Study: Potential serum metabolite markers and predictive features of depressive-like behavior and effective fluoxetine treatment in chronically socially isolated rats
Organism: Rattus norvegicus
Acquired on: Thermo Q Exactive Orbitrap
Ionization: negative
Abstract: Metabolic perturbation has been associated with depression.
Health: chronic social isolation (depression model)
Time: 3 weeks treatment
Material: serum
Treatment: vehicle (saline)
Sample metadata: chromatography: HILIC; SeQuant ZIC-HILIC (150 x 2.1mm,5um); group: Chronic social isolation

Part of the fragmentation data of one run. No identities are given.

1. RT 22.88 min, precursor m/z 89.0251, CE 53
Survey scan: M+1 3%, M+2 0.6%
71.0139: 3; 87.0094: 2; 89.0250: 100

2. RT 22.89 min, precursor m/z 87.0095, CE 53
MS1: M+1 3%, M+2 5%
54.2480: 18; 59.0358: 19; 82.3836: 26; 85.2700: 21; 87.0093: 100

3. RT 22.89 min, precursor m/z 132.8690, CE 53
54.0877: 13; 61.2971: 13; 79.8054: 12; 86.4442: 12; 99.9917: 13; 107.1299: 14
132.8688: 100

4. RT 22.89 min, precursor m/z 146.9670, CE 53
58.9588: 15; 61.9882: 100; 65.9942: 5; 87.9259: 47; 102.9501: 50; 103.9215: 12
105.9371: 14; 117.8429: 5; 123.9478: 14

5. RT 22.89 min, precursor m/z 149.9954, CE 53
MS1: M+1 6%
53.2106: 78; 59.7519: 75; 73.4909: 93; 149.9952: 100

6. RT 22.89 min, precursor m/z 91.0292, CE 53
52.8414: 33; 60.4910: 32; 78.8319: 30; 86.0254: 31; 89.3677: 39; 91.0293: 100

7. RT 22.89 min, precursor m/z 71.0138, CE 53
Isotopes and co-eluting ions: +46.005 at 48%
57.0744: 41; 71.0139: 100

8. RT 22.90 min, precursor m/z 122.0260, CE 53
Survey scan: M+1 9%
61.9882: 74; 70.9041: 48; 94.0305: 65; 122.0257: 100

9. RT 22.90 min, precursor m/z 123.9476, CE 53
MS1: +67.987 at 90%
72.1943: 31; 87.9259: 80; 91.4061: 26; 103.7873: 28; 123.9479: 100

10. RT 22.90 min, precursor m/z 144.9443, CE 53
53.2527: 47; 64.4115: 52; 68.5857: 48; 71.6659: 46; 73.6138: 66; 75.4800: 49
85.9304: 61; 87.9259: 100; 89.0683: 61

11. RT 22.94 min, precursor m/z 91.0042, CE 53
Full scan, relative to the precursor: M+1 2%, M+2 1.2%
73.5807: 99; 76.6005: 100; 79.3818: 94

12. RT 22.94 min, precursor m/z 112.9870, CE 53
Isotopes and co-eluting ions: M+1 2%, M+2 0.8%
66.4889: 12; 68.9958: 100; 92.4613: 12

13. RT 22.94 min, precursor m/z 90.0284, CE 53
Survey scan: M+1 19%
65.0357: 5; 72.0175: 5; 72.0251: 6; 88.0122: 7; 90.0283: 100

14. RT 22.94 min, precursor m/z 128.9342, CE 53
50.8143: 40; 54.5696: 35; 59.6025: 39; 70.2208: 39; 84.9437: 100; 98.5333: 42

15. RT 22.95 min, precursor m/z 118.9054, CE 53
62.1918: 80; 69.9955: 100; 88.2992: 93; 90.4831: 89; 101.3278: 86; 102.9571: 88

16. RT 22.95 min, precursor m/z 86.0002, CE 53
50.1275: 64; 52.7161: 68; 60.8162: 68; 80.2058: 69; 86.0006: 100

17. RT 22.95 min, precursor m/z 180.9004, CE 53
76.6348: 60; 89.4551: 71; 92.9209: 100; 95.8508: 69; 124.8929: 85; 139.7509: 82

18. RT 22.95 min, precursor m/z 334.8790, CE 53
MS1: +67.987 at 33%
50.3737: 59; 53.2733: 61; 66.5663: 88; 87.6853: 71; 97.5330: 100; 122.8605: 80
145.7705: 77; 184.7184: 90; 192.6320: 90

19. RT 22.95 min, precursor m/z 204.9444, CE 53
53.8331: 96; 54.2095: 87; 59.0139: 100; 63.2392: 97; 68.0581: 88; 70.6808: 92
72.2960: 96

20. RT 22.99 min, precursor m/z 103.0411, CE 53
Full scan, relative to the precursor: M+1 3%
57.0344: 42; 59.0137: 100; 63.0231: 26; 73.0296: 56; 87.9259: 80; 103.0415: 61

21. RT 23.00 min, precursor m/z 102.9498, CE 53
57.0344: 70; 59.0138: 100; 68.9474: 42; 73.0296: 91; 87.9260: 99

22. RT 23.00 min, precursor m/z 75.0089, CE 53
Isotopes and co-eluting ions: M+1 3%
52.7727: 7; 56.8468: 8; 57.2274: 9; 59.2609: 8; 61.2971: 8; 63.5673: 8
70.7182: 10; 75.0090: 100

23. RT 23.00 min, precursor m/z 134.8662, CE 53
50.5890: 8; 51.1550: 9; 54.2628: 9; 54.4987: 10; 95.5322: 12; 109.6349: 12
125.4259: 11; 134.8669: 100

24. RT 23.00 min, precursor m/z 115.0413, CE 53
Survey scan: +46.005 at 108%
51.7180: 93; 74.3818: 98; 77.1866: 100

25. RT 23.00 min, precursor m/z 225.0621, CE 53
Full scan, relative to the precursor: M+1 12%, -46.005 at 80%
51.0690: 60; 56.9916: 82; 92.9125: 75; 104.9297: 100; 174.9532: 84; 185.1764: 83
219.7590: 83

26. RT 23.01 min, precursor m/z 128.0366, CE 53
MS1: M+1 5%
91.9742: 100; 95.8963: 55; 128.0366: 88

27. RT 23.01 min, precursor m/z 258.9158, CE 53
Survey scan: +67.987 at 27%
53.7018: 60; 54.8768: 84; 61.7143: 74; 102.2340: 91; 113.8676: 100; 129.4530: 80
139.9843: 82; 164.4957: 94; 209.3983: 84; 255.8308: 89

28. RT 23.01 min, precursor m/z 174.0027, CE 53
61.9883: 100; 91.9723: 13; 107.0858: 12; 127.8960: 11

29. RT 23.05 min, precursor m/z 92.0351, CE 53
51.5560: 7; 52.3848: 8; 55.3852: 8; 55.5898: 7; 63.0582: 8; 68.3347: 9
73.2130: 7; 86.0159: 9; 92.0353: 100

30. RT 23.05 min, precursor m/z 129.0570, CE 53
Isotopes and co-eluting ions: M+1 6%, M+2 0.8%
78.9051: 90; 84.9434: 96; 91.9747: 100

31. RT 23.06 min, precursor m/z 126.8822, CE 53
60.5771: 29; 73.1240: 31; 82.9464: 72; 104.4939: 39; 108.7984: 31; 113.2566: 37
126.8826: 100

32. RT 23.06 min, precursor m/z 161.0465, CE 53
66.9046: 85; 73.0294: 100; 77.9505: 87; 92.1268: 96; 132.1171: 84

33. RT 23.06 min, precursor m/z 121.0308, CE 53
55.1056: 16; 79.8386: 16; 82.7093: 18; 84.4982: 19; 91.9771: 19; 103.1195: 16
121.0312: 100

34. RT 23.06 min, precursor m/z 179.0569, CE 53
87.0092: 33; 119.0939: 25; 122.8955: 100

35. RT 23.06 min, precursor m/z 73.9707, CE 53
57.7705: 99; 64.5337: 87; 65.7636: 100

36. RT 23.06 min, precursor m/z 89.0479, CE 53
71.0139: 100; 87.0095: 72

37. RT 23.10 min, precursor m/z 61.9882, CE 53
61.9883: 100

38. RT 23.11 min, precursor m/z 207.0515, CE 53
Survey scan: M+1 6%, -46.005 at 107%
51.3479: 64; 53.3545: 67; 55.3493: 67; 90.4990: 100; 92.6693: 81; 94.1626: 77

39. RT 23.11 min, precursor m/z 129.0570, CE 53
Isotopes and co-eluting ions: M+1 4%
51.7759: 30; 54.8555: 30; 82.7764: 37; 85.0665: 100; 88.8271: 36; 90.3766: 43
91.9757: 44; 97.6742: 39; 107.1640: 39; 111.5793: 42; 112.4639: 40

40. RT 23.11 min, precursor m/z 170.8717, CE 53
71.8347: 22; 83.0903: 21; 96.9468: 26; 109.2842: 27; 112.4303: 24; 126.8825: 100
140.5678: 24; 152.6062: 31

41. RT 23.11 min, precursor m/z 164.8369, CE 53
78.9272: 77; 92.9153: 65; 99.0463: 58; 164.8370: 100

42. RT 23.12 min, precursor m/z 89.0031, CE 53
71.0139: 100; 87.0093: 90

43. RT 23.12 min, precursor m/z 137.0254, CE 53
92.9209: 29; 93.0355: 100; 137.0258: 18

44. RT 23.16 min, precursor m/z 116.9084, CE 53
52.0146: 44; 65.9433: 44; 71.0503: 57; 73.0296: 68; 99.9268: 100

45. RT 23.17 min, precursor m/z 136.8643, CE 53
51.7366: 16; 54.9432: 18; 62.8565: 15; 67.7121: 17; 93.0352: 100; 97.1699: 19
104.3732: 20; 121.7135: 18; 136.8642: 47

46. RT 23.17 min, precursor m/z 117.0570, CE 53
71.0505: 62; 73.0295: 68; 99.9268: 90; 117.0572: 100

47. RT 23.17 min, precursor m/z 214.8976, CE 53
58.3154: 56; 61.5942: 52; 79.1562: 51; 122.8954: 77; 178.9214: 100; 194.3219: 56
196.3628: 53

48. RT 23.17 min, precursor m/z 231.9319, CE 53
53.1588: 73; 53.2133: 71; 54.1949: 67; 66.1256: 99; 74.9074: 100; 76.7064: 73
91.9753: 87; 136.4722: 86; 228.4281: 94

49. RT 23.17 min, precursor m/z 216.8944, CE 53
50.3882: 64; 58.6610: 67; 87.2407: 73; 91.9744: 100; 124.3212: 87; 142.0586: 81

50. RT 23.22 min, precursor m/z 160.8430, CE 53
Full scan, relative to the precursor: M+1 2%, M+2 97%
56.7440: 16; 65.2571: 16; 68.8215: 18; 69.7318: 19; 89.6294: 23; 123.4252: 18
133.1147: 21; 136.7751: 20; 140.8076: 24; 155.6405: 18; 160.8438: 100

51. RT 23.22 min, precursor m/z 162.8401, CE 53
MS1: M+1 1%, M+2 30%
50.1377: 11; 53.9572: 13; 74.3674: 12; 79.2739: 12; 84.7786: 13; 162.8401: 100

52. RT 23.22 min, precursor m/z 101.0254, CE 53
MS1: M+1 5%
50.6953: 100; 59.0138: 83; 60.2102: 68; 65.8492: 71; 73.0299: 92; 75.8188: 75
80.4880: 73; 86.7859: 83

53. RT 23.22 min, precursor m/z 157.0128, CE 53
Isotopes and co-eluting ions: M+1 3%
51.0389: 24; 56.3316: 23; 62.6195: 29; 74.5661: 26; 86.1589: 30; 89.0250: 100
114.6892: 33; 115.5495: 30; 124.3393: 27

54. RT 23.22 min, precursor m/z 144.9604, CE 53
50.9465: 83; 81.0354: 96; 116.9669: 100; 144.9611: 85

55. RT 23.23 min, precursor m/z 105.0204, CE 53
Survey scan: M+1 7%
62.0282: 60; 71.5785: 76; 76.1630: 71; 77.6173: 62; 90.3210: 65; 91.9747: 100
95.4521: 69; 103.1404: 60

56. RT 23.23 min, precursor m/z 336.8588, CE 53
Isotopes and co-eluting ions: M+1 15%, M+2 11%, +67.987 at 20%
57.1445: 100; 61.3499: 77; 63.7856: 90; 74.3708: 96; 78.7139: 86; 96.8990: 94
106.1463: 94; 163.9405: 94

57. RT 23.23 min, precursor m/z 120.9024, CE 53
60.1882: 98; 94.3867: 100

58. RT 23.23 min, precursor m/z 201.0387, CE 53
77.9955: 30; 89.0250: 100; 91.9764: 33; 139.1249: 32

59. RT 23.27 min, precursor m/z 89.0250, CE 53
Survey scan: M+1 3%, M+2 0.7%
71.0139: 3; 87.0094: 2; 89.0251: 100

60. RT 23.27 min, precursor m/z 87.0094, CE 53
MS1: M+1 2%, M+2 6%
55.5796: 19; 56.1621: 23; 57.2752: 19; 61.8069: 20; 66.9170: 19; 75.4533: 20
82.0959: 19; 82.6922: 19; 87.0095: 100

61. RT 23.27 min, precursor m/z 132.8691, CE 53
50.3923: 9; 70.1137: 12; 98.3215: 12; 132.8693: 100

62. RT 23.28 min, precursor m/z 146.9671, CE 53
58.9587: 6; 61.9883: 100; 87.9261: 15; 89.0252: 4; 102.9501: 14; 140.8736: 4

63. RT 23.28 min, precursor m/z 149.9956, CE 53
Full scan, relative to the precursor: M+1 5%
59.1371: 92; 62.6895: 83; 69.4488: 94; 72.2395: 90; 83.1122: 98; 88.2243: 82
89.4114: 94; 95.6789: 96; 97.9292: 93; 149.9960: 100

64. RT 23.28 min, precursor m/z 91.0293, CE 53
51.4278: 28; 56.0818: 27; 56.2206: 29; 58.8460: 27; 66.6780: 41; 80.0669: 34
84.6784: 39; 89.5147: 36; 91.0296: 100

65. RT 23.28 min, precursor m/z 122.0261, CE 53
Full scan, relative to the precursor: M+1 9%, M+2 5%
61.9881: 64; 66.0348: 45; 94.0308: 100; 122.0261: 84

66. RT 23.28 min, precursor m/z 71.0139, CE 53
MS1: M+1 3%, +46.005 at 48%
61.3604: 28; 71.0140: 100

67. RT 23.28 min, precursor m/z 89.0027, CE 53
71.0140: 100; 87.0093: 66

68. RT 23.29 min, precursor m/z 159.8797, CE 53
57.9754: 79; 66.7599: 64; 69.1659: 88; 69.6411: 74; 79.1540: 77; 129.3582: 73
130.8927: 100

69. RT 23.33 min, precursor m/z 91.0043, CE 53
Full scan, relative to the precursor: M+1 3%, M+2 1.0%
56.7743: 100; 58.5989: 88; 59.2255: 87; 65.4818: 92

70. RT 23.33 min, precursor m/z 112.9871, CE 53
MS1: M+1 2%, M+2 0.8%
51.8484: 12; 68.9958: 100; 88.0854: 11; 105.8706: 13

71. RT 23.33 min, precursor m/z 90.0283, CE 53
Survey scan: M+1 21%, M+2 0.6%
63.1412: 4; 90.0284: 100

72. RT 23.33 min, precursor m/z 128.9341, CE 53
84.9437: 100; 124.0758: 48; 125.0340: 43

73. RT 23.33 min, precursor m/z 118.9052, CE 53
64.6017: 100; 116.4443: 100

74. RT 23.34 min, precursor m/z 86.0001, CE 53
52.8550: 65; 62.4290: 64; 71.3781: 79; 86.0003: 100

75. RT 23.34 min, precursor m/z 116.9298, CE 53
67.0616: 57; 80.1462: 63; 96.0636: 56; 99.9270: 100; 107.6285: 60; 114.4208: 68

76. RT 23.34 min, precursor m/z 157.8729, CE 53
52.1011: 20; 53.6865: 19; 57.7079: 25; 57.9755: 100; 65.6501: 26; 75.6632: 22
80.3500: 23; 130.4055: 25; 142.2159: 25

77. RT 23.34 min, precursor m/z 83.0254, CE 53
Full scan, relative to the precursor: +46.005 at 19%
51.5197: 44; 54.6127: 40; 59.5100: 54; 68.5070: 45; 83.0252: 100

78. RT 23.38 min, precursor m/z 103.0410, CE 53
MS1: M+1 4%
57.0343: 50; 59.0137: 100; 73.0296: 45; 103.0411: 76

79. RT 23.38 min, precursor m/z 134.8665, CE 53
54.8209: 9; 71.5352: 12; 127.4043: 15; 134.8667: 100

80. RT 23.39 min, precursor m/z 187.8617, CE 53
61.9883: 100; 140.8340: 24; 141.8694: 80; 159.8808: 52; 180.8530: 22

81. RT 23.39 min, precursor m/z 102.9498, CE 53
52.0016: 34; 57.0340: 39; 59.0137: 100; 60.8910: 35; 73.0296: 52; 90.8776: 32

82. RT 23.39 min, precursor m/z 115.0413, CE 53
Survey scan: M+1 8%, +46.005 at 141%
53.3797: 76; 53.8779: 77; 54.0104: 78; 69.7311: 83; 75.4159: 88; 106.8605: 98
107.2418: 94; 111.0487: 99; 111.1957: 100

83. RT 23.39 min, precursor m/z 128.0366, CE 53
104.4807: 41; 108.7791: 45; 126.1366: 40; 128.0366: 100

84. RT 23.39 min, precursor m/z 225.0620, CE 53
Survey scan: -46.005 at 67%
60.5235: 95; 63.7533: 100; 79.9084: 96; 113.1459: 99

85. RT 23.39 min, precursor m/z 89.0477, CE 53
71.0139: 100; 87.0093: 61

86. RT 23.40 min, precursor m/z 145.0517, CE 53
51.4537: 70; 57.6681: 73; 75.8578: 79; 88.0949: 70; 110.2391: 100; 126.4291: 96

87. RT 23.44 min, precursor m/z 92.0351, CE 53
55.2967: 7; 57.4471: 7; 59.3966: 7; 59.6499: 9; 64.4314: 9; 69.7770: 9
92.0355: 100

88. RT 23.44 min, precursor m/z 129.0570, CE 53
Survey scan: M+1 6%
50.1321: 22; 51.7221: 22; 51.9086: 20; 64.4026: 22; 84.9438: 100; 91.9732: 29

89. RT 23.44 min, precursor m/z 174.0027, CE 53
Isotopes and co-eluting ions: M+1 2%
54.9670: 6; 61.9882: 100; 63.8935: 6; 82.9606: 6; 89.0247: 9

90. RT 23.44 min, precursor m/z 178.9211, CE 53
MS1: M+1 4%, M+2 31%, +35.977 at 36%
52.1464: 55; 52.3162: 59; 66.1598: 59; 67.9299: 62; 122.8957: 75; 178.9215: 100

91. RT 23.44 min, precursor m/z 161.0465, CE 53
51.0236: 60; 73.0299: 100; 138.0148: 74
